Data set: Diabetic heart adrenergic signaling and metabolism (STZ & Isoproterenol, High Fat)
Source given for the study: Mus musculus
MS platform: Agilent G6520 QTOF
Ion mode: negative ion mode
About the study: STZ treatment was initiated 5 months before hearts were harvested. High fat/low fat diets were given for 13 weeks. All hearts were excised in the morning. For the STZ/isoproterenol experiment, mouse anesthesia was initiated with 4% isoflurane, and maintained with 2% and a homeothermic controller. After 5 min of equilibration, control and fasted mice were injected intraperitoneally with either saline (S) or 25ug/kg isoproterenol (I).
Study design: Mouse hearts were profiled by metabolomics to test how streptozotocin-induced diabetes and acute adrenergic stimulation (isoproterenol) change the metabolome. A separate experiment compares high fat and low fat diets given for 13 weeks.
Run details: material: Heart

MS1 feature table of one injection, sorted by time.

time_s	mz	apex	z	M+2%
1020	221.843	7.5e2	-	-
1020	470.254	6.3e2	-	-
1021	347.210	6.3e2	-	-
1022	473.276	1.1e3	-	-
1023	501.265	1.1e3	-	-
1023	432.267	7.4e2	-	-
1024	581.368	1.4e3	-	-
1024	249.040	7.4e2	-	-
1025	255.236	1.2e3	-	-
1025	346.879	6.6e2	-	-
1026	364.237	7.9e2	-	-
1026	418.239	6.4e2	-	-
1027	116.950	1.2e3	-	-
1028	515.287	1.0e3	1	-
1028	174.059	7.0e2	-	-
1028	276.052	6.1e2	-	-
1029	195.907	1.1e3	-	-
1030	176.046	1.1e3	-	-
1030	635.357	9.0e2	-	-
1030	673.364	8.7e2	-	-
1030	491.265	7.7e2	-	-
1030	448.278	6.5e2	-	-
1030	352.861	6.5e2	-	-
1031	503.275	1.2e3	-	-
1031	176.900	1.2e3	-	-
1031	476.335	9.5e2	-	-
1031	311.905	8.6e2	-	-
1031	477.270	7.8e2	-	-
1031	532.314	6.9e2	-	-
1031	321.197	6.4e2	-	-
1032	216.914	5.9e2	-	-
1033	116.954	1.0e3	-	-
1033	517.284	6.4e2	-	-
1034	513.296	7.6e2	-	-
1034	404.229	6.2e2	-	-
1034	380.904	5.8e2	-	-
1035	275.221	1.3e3	-	-
1035	475.294	7.6e2	-	-
1035	505.282	7.3e2	-	-
1036	327.023	1.0e3	-	-
